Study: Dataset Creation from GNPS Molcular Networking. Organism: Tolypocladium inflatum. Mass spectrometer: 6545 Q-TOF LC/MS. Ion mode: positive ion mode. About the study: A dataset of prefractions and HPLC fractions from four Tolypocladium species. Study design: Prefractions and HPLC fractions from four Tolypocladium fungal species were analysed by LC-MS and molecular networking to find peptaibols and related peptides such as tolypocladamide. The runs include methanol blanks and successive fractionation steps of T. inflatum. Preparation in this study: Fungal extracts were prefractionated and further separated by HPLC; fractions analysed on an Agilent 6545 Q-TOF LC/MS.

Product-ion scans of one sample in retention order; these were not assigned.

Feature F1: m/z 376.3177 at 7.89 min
# ++++ [over 70%]
376.3178
# +++ [30 to 70%]
195.1201
# ++ [10 to 30%]
103.0370, 175.1180
# + [up to 10%]
301.1762, 356.1374, 317.1765

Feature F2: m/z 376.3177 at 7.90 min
# ++++ [over 70%]
57.0685, 151.0030
# +++ [30 to 70%]
109.0622, 125.0719, 59.0481, 121.1032
# ++ [10 to 30%]
56.9652

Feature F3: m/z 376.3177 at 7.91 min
# ++++ [over 70%]
376.3168
# ++ [10 to 30%]
340.8303, 350.2309, 89.0591, 233.1603, 329.1699, 333.2565
# + [up to 10%]
315.1985, 97.0994, 313.2205

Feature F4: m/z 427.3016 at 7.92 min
# ++++ [over 70%]
427.3028
# ++ [10 to 30%]
89.0571
# + [up to 10%]
203.0524, 133.0842, 104.0411, 409.1115, 284.1276, 309.1519, 347.2594

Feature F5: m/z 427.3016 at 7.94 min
# ++++ [over 70%]
427.3019
# + [up to 10%]
230.1515, 386.2065, 324.3175, 133.0874, 312.3010, 324.1182, 89.0617, 321.1835, 70.0643

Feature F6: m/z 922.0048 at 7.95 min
# ++++ [over 70%]
922.0090
# ++ [10 to 30%]
719.8744
# + [up to 10%]
863.6284, 903.4452, 889.5343, 793.5070

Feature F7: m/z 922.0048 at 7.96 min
# ++++ [over 70%]
922.0048
# +++ [30 to 70%]
453.9436
# ++ [10 to 30%]
738.6321, 565.9606, 238.9527, 566.9429, 790.0043, 481.2586, 895.3997, 51.0056, 184.0770
# + [up to 10%]
825.4040, 176.1168, 772.7595

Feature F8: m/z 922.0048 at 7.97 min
# ++++ [over 70%]
922.0071
# ++ [10 to 30%]
426.8945
# + [up to 10%]
537.0616, 913.1326, 866.8885, 786.4997

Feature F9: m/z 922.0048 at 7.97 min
# ++++ [over 70%]
922.0025
# ++ [10 to 30%]
117.0913, 755.8627, 659.4042, 283.0151
# + [up to 10%]
678.9538, 826.3921, 721.6366, 789.9940, 796.5436, 815.8998, 797.0131, 738.6320, 525.2976

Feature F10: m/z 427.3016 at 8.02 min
# ++++ [over 70%]
427.3019
# ++ [10 to 30%]
103.0374, 133.0839
# + [up to 10%]
359.1539, 229.1069, 371.1273, 113.9641, 300.8671, 293.2075, 409.3013, 354.4147

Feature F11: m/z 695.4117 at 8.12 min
# ++++ [over 70%]
695.4100
# ++ [10 to 30%]
553.3459
# + [up to 10%]
679.4033, 378.2170, 133.0840, 581.5364, 507.3670, 590.0312, 361.1525, 460.2853, 175.0952, 422.3434, 594.4664, 473.2506

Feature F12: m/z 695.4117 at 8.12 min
# ++++ [over 70%]
417.2213, 301.1759, 203.1763, 226.2135, 71.0483
# +++ [30 to 70%]
418.2224, 371.2085, 695.4144
# ++ [10 to 30%]
267.1196, 183.0599, 87.0432, 443.2382, 639.3544, 677.3972

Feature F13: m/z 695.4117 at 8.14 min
# ++++ [over 70%]
695.4106
# + [up to 10%]
221.1409, 679.4121, 175.1451, 556.4346, 680.4240, 610.3864, 418.2151

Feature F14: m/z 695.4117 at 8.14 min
# ++++ [over 70%]
695.4086
# +++ [30 to 70%]
89.0586
# ++ [10 to 30%]
443.2428, 133.0868, 58.0668, 489.1355, 418.2284, 348.0722, 387.2095
# + [up to 10%]
311.1031, 73.0268, 158.1090, 134.0879, 474.2529

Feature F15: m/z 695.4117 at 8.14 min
# ++++ [over 70%]
417.2229
# +++ [30 to 70%]
86.0941, 85.0999
# ++ [10 to 30%]
378.1695, 444.2386, 141.0897, 415.2360, 89.0592, 283.1667, 197.0776, 418.2292
# + [up to 10%]
439.2050, 369.2046, 124.0689

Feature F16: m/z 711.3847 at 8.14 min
# ++++ [over 70%]
711.3865
# + [up to 10%]
276.1478, 227.1279, 638.3302, 383.2466, 636.0034

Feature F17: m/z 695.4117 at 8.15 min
# ++++ [over 70%]
695.4082
# ++ [10 to 30%]
221.1384
# + [up to 10%]
668.9680, 147.1013, 679.4147, 133.0858, 598.4924, 218.1915, 616.3509, 560.8081, 680.6485, 309.1946, 596.1923, 561.0717

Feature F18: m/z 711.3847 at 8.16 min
# ++++ [over 70%]
711.3876
# + [up to 10%]
677.4401, 360.1877, 89.0587, 665.4814, 275.2016, 614.3420, 506.8016, 506.8467

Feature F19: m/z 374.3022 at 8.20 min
# ++++ [over 70%]
374.3002
# ++ [10 to 30%]
87.0795, 240.0883, 85.0997
# + [up to 10%]
269.2259, 137.0781, 83.0853, 358.2287, 309.2741

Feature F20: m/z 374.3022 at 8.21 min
# ++++ [over 70%]
374.3010
# +++ [30 to 70%]
83.0482
# ++ [10 to 30%]
259.1633, 357.2933, 133.0872, 233.1547
# + [up to 10%]
330.0882, 195.1212, 184.0747

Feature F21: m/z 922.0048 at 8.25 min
# ++++ [over 70%]
922.0091
# ++ [10 to 30%]
906.4667
# + [up to 10%]
629.0281, 854.4979, 862.6304, 582.3538, 584.3725, 738.6442

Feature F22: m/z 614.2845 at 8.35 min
# ++++ [over 70%]
454.1802, 126.0722
# +++ [30 to 70%]
455.1808, 98.0418, 127.0732
# ++ [10 to 30%]
385.1204, 456.1839, 175.0707, 253.1140
# + [up to 10%]
457.1887, 200.0929, 357.8050, 183.1728, 413.1281

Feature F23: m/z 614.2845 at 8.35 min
# ++++ [over 70%]
98.0420
# +++ [30 to 70%]
126.0732
# ++ [10 to 30%]
99.0417, 385.1227, 172.0596, 152.0892, 188.9001, 291.0566, 110.0405
# + [up to 10%]
329.0615, 277.0443, 357.0959, 331.0662, 121.1036

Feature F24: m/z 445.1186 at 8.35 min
# ++++ [over 70%]
341.0183
# +++ [30 to 70%]
73.0648, 111.0637, 89.0586, 148.0623, 342.0206
# ++ [10 to 30%]
344.0084, 133.0837, 207.0332, 430.0881, 343.0072, 182.9800, 256.1398, 266.9989

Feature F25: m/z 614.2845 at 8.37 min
# ++++ [over 70%]
454.1809
# +++ [30 to 70%]
455.1837
# ++ [10 to 30%]
126.0716, 456.1795
# + [up to 10%]
598.2599, 457.1836, 192.9406, 614.2924, 89.0588, 203.1273, 569.3912, 582.7610, 556.3022, 456.1141

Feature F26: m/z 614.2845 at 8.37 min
# ++++ [over 70%]
126.0725
# +++ [30 to 70%]
454.1809, 98.0414
# ++ [10 to 30%]
455.1830, 127.0762, 72.0895
# + [up to 10%]
128.0688, 184.0746, 357.0895, 133.0869, 58.0245, 99.0438, 543.3796, 329.0569

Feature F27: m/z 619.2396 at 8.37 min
# ++++ [over 70%]
619.2429
# +++ [30 to 70%]
133.0850
# ++ [10 to 30%]
184.0696, 89.0598, 284.1747
# + [up to 10%]
390.1489, 147.0622, 605.3417, 380.3066, 279.1402, 254.8508, 577.0870, 459.1789, 373.1705

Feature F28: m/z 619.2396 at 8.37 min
# ++++ [over 70%]
619.2371, 80.0557, 102.0677
# +++ [30 to 70%]
97.1020, 121.0835
# ++ [10 to 30%]
510.1143, 499.2114, 460.1801, 388.1193, 69.0322
# + [up to 10%]
80.0971

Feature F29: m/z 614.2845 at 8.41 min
# ++++ [over 70%]
454.1820
# ++ [10 to 30%]
455.1854, 126.0714, 221.1377, 456.1806, 253.2060, 127.0751
# + [up to 10%]
307.2187, 395.2235, 543.4895, 584.2315, 533.2575, 614.2880, 573.5064

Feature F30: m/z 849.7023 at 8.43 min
# ++++ [over 70%]
184.0735
# +++ [30 to 70%]
849.6973
# ++ [10 to 30%]
185.0742, 452.7440
# + [up to 10%]
844.4855, 86.1002, 483.3495, 674.2173, 591.4840

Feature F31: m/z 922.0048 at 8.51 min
# ++++ [over 70%]
922.0059
# ++ [10 to 30%]
738.6405, 830.5062
# + [up to 10%]
913.3921, 133.0855, 789.9847, 454.9386, 283.0154, 381.2423, 739.6167, 258.9636, 698.0040

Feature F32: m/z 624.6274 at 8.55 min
# ++++ [over 70%]
624.6271
# ++ [10 to 30%]
89.0583, 327.2032, 132.9945, 324.1924, 270.2738, 123.1147, 370.3374
# + [up to 10%]
415.2501, 238.1633, 245.1370, 184.0710, 461.2313, 370.1586

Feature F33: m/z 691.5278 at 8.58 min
# ++++ [over 70%]
691.5286
# + [up to 10%]
572.8350, 518.2936, 336.2515, 242.1976, 379.2584, 404.2345, 64.9763, 600.3743, 522.0822, 267.1236

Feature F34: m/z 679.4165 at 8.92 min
# ++++ [over 70%]
679.4178
# + [up to 10%]
119.0853, 155.1258, 502.8043, 97.0646, 677.4144, 395.3513, 72.0817, 502.2869, 351.2624, 675.3333, 85.1028, 675.5221, 575.4150

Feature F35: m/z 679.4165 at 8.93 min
# ++++ [over 70%]
679.4158
# + [up to 10%]
81.0706, 676.7104, 519.2301, 515.3080, 259.1516, 336.2325, 590.4277, 432.7575, 85.0994, 234.1530, 476.2411, 549.3876, 458.3109

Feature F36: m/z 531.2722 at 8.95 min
# ++++ [over 70%]
119.0851
# ++ [10 to 30%]
120.0882, 133.0640
# + [up to 10%]
117.0710, 103.0372

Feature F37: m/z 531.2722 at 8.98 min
# ++++ [over 70%]
119.0853
# ++ [10 to 30%]
133.0640, 120.0882
# + [up to 10%]
397.1963, 531.2681, 134.0688, 411.1797, 175.1102, 263.1286, 145.1009, 79.0550, 489.2285, 69.0324, 111.0443

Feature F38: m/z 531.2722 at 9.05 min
# ++++ [over 70%]
119.0854
# ++ [10 to 30%]
133.0653, 261.1131, 191.0916, 120.0883
# + [up to 10%]
244.0992, 279.1200, 131.0743, 89.0617, 264.1259, 412.1822, 177.0908, 121.0926

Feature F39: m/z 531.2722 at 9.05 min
# ++++ [over 70%]
119.0850
# ++ [10 to 30%]
133.0640, 120.0884
# + [up to 10%]
103.0429, 159.1153, 351.2731, 87.0431, 150.0911, 142.9371

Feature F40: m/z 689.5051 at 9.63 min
# ++++ [over 70%]
403.2932
# +++ [30 to 70%]
689.5018, 404.2935
# ++ [10 to 30%]
282.2749, 57.0702, 136.0340, 223.1243
# + [up to 10%]
386.2574, 328.2004, 359.1604, 418.8040, 89.0588, 648.3395, 135.0758

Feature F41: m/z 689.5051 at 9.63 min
# ++++ [over 70%]
157.0992, 405.2963
# +++ [30 to 70%]
404.2943, 403.2910, 205.1546, 57.0346
# ++ [10 to 30%]
403.2242, 330.2112, 136.0338, 645.4827, 179.0388, 105.0673, 281.0462
# + [up to 10%]
105.1241

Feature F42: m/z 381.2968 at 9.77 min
# ++++ [over 70%]
381.2930
# ++ [10 to 30%]
147.0773
# + [up to 10%]
57.0684, 177.1277

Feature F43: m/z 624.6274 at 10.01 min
# ++++ [over 70%]
624.6266
# + [up to 10%]
311.2938, 340.3536, 184.0724, 145.0999, 429.8443, 197.0760, 89.0598, 201.1638, 133.0873, 495.3188, 593.5060, 257.2474, 301.1366

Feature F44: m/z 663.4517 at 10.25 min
# ++++ [over 70%]
495.2639
# +++ [30 to 70%]
439.2033
# ++ [10 to 30%]
383.1404, 57.0694, 327.0768, 551.3248, 496.2672, 384.1401, 440.2025, 151.1114, 133.0840, 251.0447
# + [up to 10%]
112.0728, 552.3253

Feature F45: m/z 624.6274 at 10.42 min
# ++++ [over 70%]
624.6276
# ++ [10 to 30%]
341.3580
# + [up to 10%]
340.3568, 57.0692, 311.2950, 184.0726, 325.3185, 179.1787, 609.4589, 371.0998, 386.3975, 377.2092, 616.9080, 90.0641

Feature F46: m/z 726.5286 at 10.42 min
# ++++ [over 70%]
119.0849
# +++ [30 to 70%]
681.4674
# ++ [10 to 30%]
726.5305, 682.4718
# + [up to 10%]
283.1282, 683.4721, 97.0270, 547.3937, 413.3328, 120.0881, 549.3961, 207.0284, 374.1484, 111.0445

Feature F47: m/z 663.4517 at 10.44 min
# ++++ [over 70%]
495.2647
# +++ [30 to 70%]
496.2676, 439.2020
# ++ [10 to 30%]
383.1373, 57.0694
# + [up to 10%]
327.0764, 551.3272, 440.2036, 552.3318, 296.2911, 278.1386, 133.0868, 125.0963, 177.1142

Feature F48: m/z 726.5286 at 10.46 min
# ++++ [over 70%]
119.0853
# ++ [10 to 30%]
120.0874, 83.0480, 135.0793
# + [up to 10%]
129.0534, 111.0433, 121.0920, 124.0808, 544.1793, 184.0741, 197.0805, 97.0997, 185.0975, 453.3598

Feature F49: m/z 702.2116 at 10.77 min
# ++++ [over 70%]
371.1013
# +++ [30 to 70%]
355.0676, 429.0879, 372.1005, 297.0813, 356.0698, 373.0974, 445.1178
# ++ [10 to 30%]
223.0641, 431.0849, 447.1153, 281.0492, 430.0902, 446.1200

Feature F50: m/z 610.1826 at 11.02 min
# ++++ [over 70%]
355.0695
# +++ [30 to 70%]
356.0703
# ++ [10 to 30%]
221.0834, 281.0514, 357.0681
# + [up to 10%]
415.0357, 371.0985, 222.0867, 610.1815, 358.0651, 577.1240, 73.0457, 147.0645, 359.0625

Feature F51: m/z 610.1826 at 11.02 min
# ++++ [over 70%]
73.0467
# +++ [30 to 70%]
147.0648, 266.9987, 281.0511, 221.0845
# ++ [10 to 30%]
267.9969, 74.0462, 355.0680, 282.0493, 357.0667, 223.0795, 326.9639
# + [up to 10%]
340.3547, 268.9958

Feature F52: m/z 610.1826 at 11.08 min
# ++++ [over 70%]
73.0470
# +++ [30 to 70%]
266.9980, 221.0838
# ++ [10 to 30%]
147.0642, 281.0500, 355.0694, 267.9986, 74.0455, 400.9811, 149.0615, 222.0836, 326.9632
# + [up to 10%]
268.9944, 357.0650

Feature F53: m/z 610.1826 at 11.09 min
# ++++ [over 70%]
355.0698
# +++ [30 to 70%]
357.0667, 356.0697
# ++ [10 to 30%]
221.0840, 281.0496, 610.1810, 222.0862
# + [up to 10%]
415.0327, 147.0650, 266.9980, 258.2290, 489.0605, 295.1054, 579.1222

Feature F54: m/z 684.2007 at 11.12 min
# ++++ [over 70%]
73.0464
# +++ [30 to 70%]
341.0169, 147.0649, 342.0172
# ++ [10 to 30%]
266.9983, 281.0509, 221.0836, 207.0322, 355.0713, 222.0831
# + [up to 10%]
74.0474, 400.9856, 343.0121, 431.0840

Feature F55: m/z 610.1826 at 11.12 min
# ++++ [over 70%]
355.0697
# +++ [30 to 70%]
356.0712, 357.0654, 221.0840
# ++ [10 to 30%]
610.1821, 281.0494, 358.0678, 266.9972, 415.0327
# + [up to 10%]
223.0790, 73.0470, 57.0709, 147.0658, 474.2870

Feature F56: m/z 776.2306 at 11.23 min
# ++++ [over 70%]
371.1001
# +++ [30 to 70%]
355.0674, 372.1006, 281.0504
# ++ [10 to 30%]
445.1163, 297.0793, 223.0625, 503.1073, 356.0663, 429.0868, 298.0785, 373.1004, 431.0840, 505.1080

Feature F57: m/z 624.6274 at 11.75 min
# ++++ [over 70%]
624.6276
# ++ [10 to 30%]
340.3555
# + [up to 10%]
184.0724, 311.2925, 399.2027, 559.2864, 557.9497, 351.3577, 458.6681, 312.3005, 298.3056

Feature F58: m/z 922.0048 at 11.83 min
# ++++ [over 70%]
922.0115
# +++ [30 to 70%]
283.0156
# ++ [10 to 30%]
547.2292, 738.6360, 155.9839, 184.0699, 861.9026, 677.9762
# + [up to 10%]
632.1890, 862.6268, 639.6430, 358.6535, 520.4002

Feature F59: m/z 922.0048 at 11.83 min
# ++++ [over 70%]
922.0071
# +++ [30 to 70%]
93.0678
# ++ [10 to 30%]
571.0915, 789.9844, 678.9985, 433.9440, 59.0594, 678.9639, 400.2067
# + [up to 10%]
566.9467, 561.3440, 311.1408, 677.9851, 889.4227

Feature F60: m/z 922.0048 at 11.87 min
# ++++ [over 70%]
922.0112
# ++ [10 to 30%]
184.0750, 604.7939, 238.9525
# + [up to 10%]
722.4476, 878.6439, 876.9141, 884.7575, 876.4408

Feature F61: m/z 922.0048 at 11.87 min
# ++++ [over 70%]
922.0068
# ++ [10 to 30%]
133.0857, 129.0690
# + [up to 10%]
433.9449, 422.8256, 533.4111, 133.1072, 712.0535

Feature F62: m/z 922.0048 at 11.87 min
# ++++ [over 70%]
922.0001, 789.9854
# +++ [30 to 70%]
248.9119, 238.9494
# ++ [10 to 30%]
453.9432, 321.9252, 247.9314, 557.3422, 657.9665, 236.9543, 391.9412, 566.9488, 324.1156
# + [up to 10%]
319.9305

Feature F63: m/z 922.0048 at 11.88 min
# ++++ [over 70%]
922.0094
# ++ [10 to 30%]
848.3094
# + [up to 10%]
837.8739, 887.6903

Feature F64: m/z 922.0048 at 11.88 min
# ++++ [over 70%]
922.0054
# ++ [10 to 30%]
648.6492, 789.9846
# + [up to 10%]
257.1534, 565.9632, 677.9771, 638.4936, 283.0199, 591.3402, 559.3771, 336.1680, 842.8705, 268.9597

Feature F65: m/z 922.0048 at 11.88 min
# ++++ [over 70%]
922.0037
# ++ [10 to 30%]
677.9709, 789.9901, 189.0394, 152.0695, 184.0726, 383.0559, 95.0085, 790.9910, 717.0049, 729.2833, 166.0264
# + [up to 10%]
659.9745, 89.0587

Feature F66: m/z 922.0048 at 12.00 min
# ++++ [over 70%]
922.0051
# ++ [10 to 30%]
248.9075
# + [up to 10%]
835.5307, 851.4865, 877.3978, 878.4113, 878.4686

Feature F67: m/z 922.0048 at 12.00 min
# ++++ [over 70%]
922.0123
# ++ [10 to 30%]
545.9476
# + [up to 10%]
704.5809, 117.0904, 789.9967, 195.9439, 453.9396, 411.9424

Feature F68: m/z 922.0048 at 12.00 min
# ++++ [over 70%]
922.0111
# +++ [30 to 70%]
789.9940, 95.0098, 68.9697
# ++ [10 to 30%]
414.0968, 530.6426, 790.9901, 360.9255, 773.1782, 677.9818, 563.9579, 474.9305, 314.8024, 297.9279
